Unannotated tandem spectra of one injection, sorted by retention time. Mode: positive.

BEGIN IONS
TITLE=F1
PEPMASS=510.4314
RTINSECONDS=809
107.051 4
131.053 3
139.155 3
145.063 6
161.130 5
173.096 15
174.095 4
175.113 7
176.113 3
177.134 3
179.176 4
189.096 3
201.161 4
205.203 3
210.113 4
228.125 4
273.251 5
403.326 3
426.310 4
448.287 3
450.345 3
451.351 18
483.293 3
491.421 9
493.375 3
508.377 4
508.547 100
510.435 4
END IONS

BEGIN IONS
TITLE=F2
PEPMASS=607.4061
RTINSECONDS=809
79.056 7
95.051 4
107.050 9
117.070 5
131.050 20
144.058 10
145.028 7
145.066 42
145.100 17
146.071 4
155.088 3
158.072 9
173.096 100
174.099 13
177.055 69
178.058 8
197.096 19
198.101 5
215.100 4
227.069 5
253.121 6
293.154 11
294.162 3
321.147 53
322.151 10
323.154 3
339.162 8
349.144 16
350.146 4
367.155 7
455.355 3
483.349 8
579.403 23
580.406 7
581.403 4
607.404 14
END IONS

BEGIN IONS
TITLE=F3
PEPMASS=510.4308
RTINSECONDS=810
102.092 7
139.039 3
145.069 5
173.097 14
174.101 3
228.123 4
449.333 4
449.365 3
451.355 21
452.349 4
491.420 4
492.429 3
508.544 100
508.610 4
END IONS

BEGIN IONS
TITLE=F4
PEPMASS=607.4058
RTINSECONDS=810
79.055 18
107.048 9
117.072 3
131.050 21
132.055 6
144.055 5
145.028 5
145.065 38
145.102 18
146.069 4
158.074 11
173.096 100
174.099 11
177.054 59
178.056 7
197.095 23
198.102 5
215.106 4
227.072 4
243.105 4
253.120 5
293.155 16
294.153 3
295.160 4
321.149 60
322.150 15
323.159 4
339.160 8
349.142 19
349.177 3
350.148 6
367.155 10
483.347 6
579.401 25
580.408 9
607.397 21
END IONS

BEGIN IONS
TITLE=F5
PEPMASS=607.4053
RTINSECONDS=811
79.055 13
107.047 4
131.050 16
144.057 3
145.028 6
145.064 31
145.102 16
146.066 6
158.075 9
173.096 100
174.100 14
177.055 50
178.057 5
197.097 24
198.099 4
215.107 3
293.154 10
321.149 54
322.149 11
339.156 10
340.165 3
349.143 18
350.149 4
367.154 10
483.347 7
579.403 14
580.403 6
607.400 15
END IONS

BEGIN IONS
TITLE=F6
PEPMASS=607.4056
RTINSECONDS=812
79.055 14
107.047 3
117.070 4
131.048 16
144.056 6
145.030 5
145.066 31
145.101 13
146.068 4
158.072 8
173.096 100
174.100 10
177.055 50
178.057 5
197.097 21
198.099 4
215.108 4
253.122 4
279.137 4
293.152 13
321.148 56
322.152 13
339.158 10
349.144 15
350.142 4
367.153 10
483.349 10
484.351 3
579.402 21
580.408 8
607.401 21
END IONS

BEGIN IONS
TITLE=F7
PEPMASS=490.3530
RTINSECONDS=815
133.065 13
161.062 4
161.096 10
189.092 87
190.095 12
417.256 13
418.262 4
473.319 100
474.320 33
475.323 5
END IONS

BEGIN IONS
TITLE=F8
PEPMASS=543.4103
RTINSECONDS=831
79.054 5
88.074 5
91.054 6
97.065 92
105.072 4
107.047 6
107.090 3
119.050 9
131.049 9
133.064 5
135.083 8
145.065 16
145.103 15
161.096 3
163.109 9
163.148 3
173.097 84
174.100 12
175.111 5
191.107 100
192.108 15
481.370 5
497.325 4
541.377 5
END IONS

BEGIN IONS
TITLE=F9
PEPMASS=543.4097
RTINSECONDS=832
88.077 6
91.054 3
95.049 5
97.065 65
98.068 6
107.051 7
119.048 12
131.049 10
135.081 8
145.065 15
145.102 11
146.103 4
161.097 4
163.109 5
173.096 85
174.101 9
175.110 4
191.106 100
192.112 15
319.305 5
541.378 4
END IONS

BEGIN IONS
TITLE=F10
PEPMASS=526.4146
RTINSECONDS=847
91.055 4
95.051 5
107.050 4
119.086 11
123.043 7
133.065 3
145.064 6
145.099 3
147.081 100
148.084 13
163.077 9
173.097 17
174.097 4
175.111 5
189.091 5
475.382 10
476.382 5
END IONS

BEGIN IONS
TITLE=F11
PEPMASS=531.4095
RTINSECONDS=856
91.054 4
97.065 63
98.067 6
107.049 6
119.048 9
131.049 7
135.081 12
145.065 13
145.101 12
163.113 6
173.096 70
174.099 9
191.107 100
192.111 14
END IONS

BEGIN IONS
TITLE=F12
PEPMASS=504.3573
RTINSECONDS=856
213.089 9
231.100 100
232.103 17
489.415 3
504.354 49
END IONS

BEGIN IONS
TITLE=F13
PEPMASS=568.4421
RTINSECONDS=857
83.023 4
88.077 100
89.081 4
131.080 4
189.088 3
508.545 13
523.340 19
524.346 6
551.378 9
552.371 4
END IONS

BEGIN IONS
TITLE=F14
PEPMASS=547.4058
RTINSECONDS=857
91.055 4
105.071 9
107.048 5
109.066 8
117.068 4
118.039 6
119.048 9
131.050 76
132.056 23
133.065 83
134.073 55
135.076 5
145.066 17
145.102 8
161.059 6
161.097 10
162.102 3
173.096 81
174.101 13
175.110 4
190.099 16
191.103 4
207.101 100
208.105 11
275.103 3
513.398 3
END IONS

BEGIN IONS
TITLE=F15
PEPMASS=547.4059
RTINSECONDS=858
79.055 3
105.071 10
107.048 4
109.067 6
118.041 9
119.049 10
121.064 7
131.049 64
132.056 12
133.065 64
134.073 39
135.079 4
145.064 8
145.101 10
161.059 5
161.098 15
173.095 69
174.101 12
175.108 3
190.099 17
191.105 3
207.102 100
208.105 10
END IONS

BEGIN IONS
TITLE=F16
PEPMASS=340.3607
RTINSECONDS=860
88.978 12
95.046 18
95.083 20
97.102 17
99.010 34
109.100 12
119.047 13
119.088 14
121.094 31
130.077 19
137.138 14
145.033 32
147.084 13
148.837 13
155.140 19
163.045 22
163.071 14
165.096 27
167.163 16
177.055 100
177.082 15
178.057 22
192.178 14
213.204 25
233.220 16
244.143 14
254.297 12
256.251 14
257.047 14
279.166 14
279.189 14
287.204 12
304.306 13
304.899 13
315.263 15
321.310 24
END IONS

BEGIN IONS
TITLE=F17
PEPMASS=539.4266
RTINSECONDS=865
93.069 10
105.072 9
107.050 12
119.082 10
133.063 28
141.062 12
145.069 13
145.101 24
147.080 100
148.083 46
149.097 23
161.095 17
173.095 28
178.061 11
189.092 98
189.118 10
191.107 31
203.182 10
217.201 8
225.039 8
229.078 15
273.262 13
299.305 17
437.306 8
479.385 83
480.384 25
481.363 12
481.387 15
503.401 8
508.552 10
520.406 9
523.419 10
537.398 12
537.534 27
537.610 23
539.429 9
END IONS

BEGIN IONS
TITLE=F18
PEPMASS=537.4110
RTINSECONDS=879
79.055 5
95.049 3
96.058 3
105.070 6
107.049 5
109.066 5
117.072 5
118.041 5
119.050 14
131.050 73
132.054 20
133.065 77
134.072 47
135.076 9
144.058 6
145.066 15
145.101 8
146.107 3
147.081 17
147.117 13
159.080 4
160.052 3
161.098 9
173.096 88
174.100 17
175.112 6
189.091 4
190.099 14
191.105 6
193.124 22
207.102 100
208.106 21
209.110 3
259.244 3
END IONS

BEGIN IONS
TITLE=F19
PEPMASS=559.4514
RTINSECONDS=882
80.955 20
95.101 14
98.068 12
131.081 18
133.063 28
145.066 23
147.116 59
159.118 15
161.097 18
161.135 16
163.151 13
173.094 28
175.115 25
177.056 44
177.129 66
189.090 63
189.165 28
191.108 23
205.191 14
229.083 13
243.150 13
273.264 28
405.348 38
423.361 37
441.374 19
467.391 20
481.330 15
483.348 14
497.384 24
510.325 20
511.340 100
512.347 73
539.369 22
540.374 56
557.379 85
557.440 17
END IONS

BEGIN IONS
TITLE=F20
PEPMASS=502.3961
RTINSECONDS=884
79.055 7
131.050 10
145.065 11
145.102 12
173.096 100
174.100 15
189.092 5
191.181 3
229.087 7
231.100 4
271.240 3
407.367 4
421.310 71
422.313 17
425.376 11
441.296 4
END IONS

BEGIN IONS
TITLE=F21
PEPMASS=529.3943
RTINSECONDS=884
133.065 17
160.053 5
161.060 7
161.097 19
189.092 100
190.094 13
529.390 5
END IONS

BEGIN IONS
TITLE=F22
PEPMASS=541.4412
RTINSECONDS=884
88.078 100
89.083 9
93.072 10
107.080 11
109.100 16
133.066 15
133.093 16
145.028 11
145.105 13
147.115 22
149.132 19
159.119 11
161.098 18
173.099 21
175.108 21
177.054 26
181.083 11
189.092 78
190.094 43
191.104 15
207.103 27
208.103 13
217.194 17
271.248 16
335.124 9
424.370 11
425.379 20
433.283 12
434.303 12
465.431 21
481.362 89
482.368 17
483.390 78
483.500 14
507.439 10
511.330 13
END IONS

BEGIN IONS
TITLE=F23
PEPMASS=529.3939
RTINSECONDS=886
133.065 22
143.085 3
160.052 4
161.059 9
161.097 19
189.092 100
190.095 16
529.393 7
END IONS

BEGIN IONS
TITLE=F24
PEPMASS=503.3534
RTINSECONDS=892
88.076 1
131.052 3
145.065 9
145.101 6
146.069 2
146.101 1
149.135 1
167.036 2
173.096 32
174.099 7
185.043 1
189.092 3
189.164 1
191.104 2
215.106 3
217.198 1
229.083 2
231.099 4
232.102 1
233.114 2
242.109 2
311.234 30
312.239 8
368.345 1
424.357 1
425.377 2
441.300 1
441.375 1
459.361 2
460.363 1
463.352 2
489.421 2
501.341 5
501.404 1
503.348 100
END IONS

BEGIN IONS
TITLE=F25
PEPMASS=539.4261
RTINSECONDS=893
91.058 7
96.090 8
107.047 14
111.088 6
119.089 11
131.083 7
133.065 6
133.097 8
135.080 7
144.064 11
145.065 27
145.101 7
146.072 24
146.103 6
147.080 15
151.110 10
153.103 9
161.092 8
171.086 7
173.096 100
174.100 63
175.105 10
177.091 7
189.089 22
191.108 12
193.121 15
217.198 7
239.154 6
282.281 14
296.260 8
353.304 20
354.316 9
355.309 16
523.372 7
537.321 8
537.533 12
END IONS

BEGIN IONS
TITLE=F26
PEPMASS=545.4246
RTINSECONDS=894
79.055 4
91.054 4
95.049 3
97.065 62
107.051 7
119.048 10
131.049 11
135.080 7
145.067 13
145.100 10
161.093 3
163.111 10
173.097 80
174.097 9
189.090 5
190.096 3
191.106 100
192.112 19
END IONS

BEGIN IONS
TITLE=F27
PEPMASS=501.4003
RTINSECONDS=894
79.056 5
131.048 6
145.065 22
145.101 11
146.069 5
167.034 7
173.096 100
174.099 14
185.045 4
191.107 3
241.108 7
259.120 5
311.233 8
423.356 4
483.368 4
END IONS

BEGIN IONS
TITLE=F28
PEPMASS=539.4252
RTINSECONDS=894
79.053 8
88.079 22
97.105 8
107.049 12
108.052 8
109.113 10
121.101 15
133.064 11
134.091 8
135.111 11
144.055 7
145.065 17
145.103 34
147.057 7
147.111 9
161.058 19
163.072 17
171.076 9
173.096 100
174.098 35
175.071 8
175.105 22
189.093 34
189.171 9
191.109 13
193.110 9
207.103 11
281.292 10
282.294 9
299.303 21
354.308 15
481.349 9
511.346 15
524.360 9
537.333 15
537.538 9
END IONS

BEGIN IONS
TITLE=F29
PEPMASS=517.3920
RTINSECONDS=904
133.064 19
143.086 3
160.053 3
161.060 6
161.097 14
189.091 100
190.095 11
517.390 7
END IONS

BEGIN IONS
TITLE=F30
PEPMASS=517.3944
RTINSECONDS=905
133.065 16
160.051 3
161.063 6
161.096 15
189.092 100
190.094 12
END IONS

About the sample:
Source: Euphorbia hyssopifolia
Mass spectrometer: Maxis II q-TOF
Study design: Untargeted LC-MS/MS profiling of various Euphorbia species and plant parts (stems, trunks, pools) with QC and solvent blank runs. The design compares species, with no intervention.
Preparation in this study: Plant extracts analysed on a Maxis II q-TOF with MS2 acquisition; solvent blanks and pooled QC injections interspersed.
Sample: material: stem
Study: Various plant parts
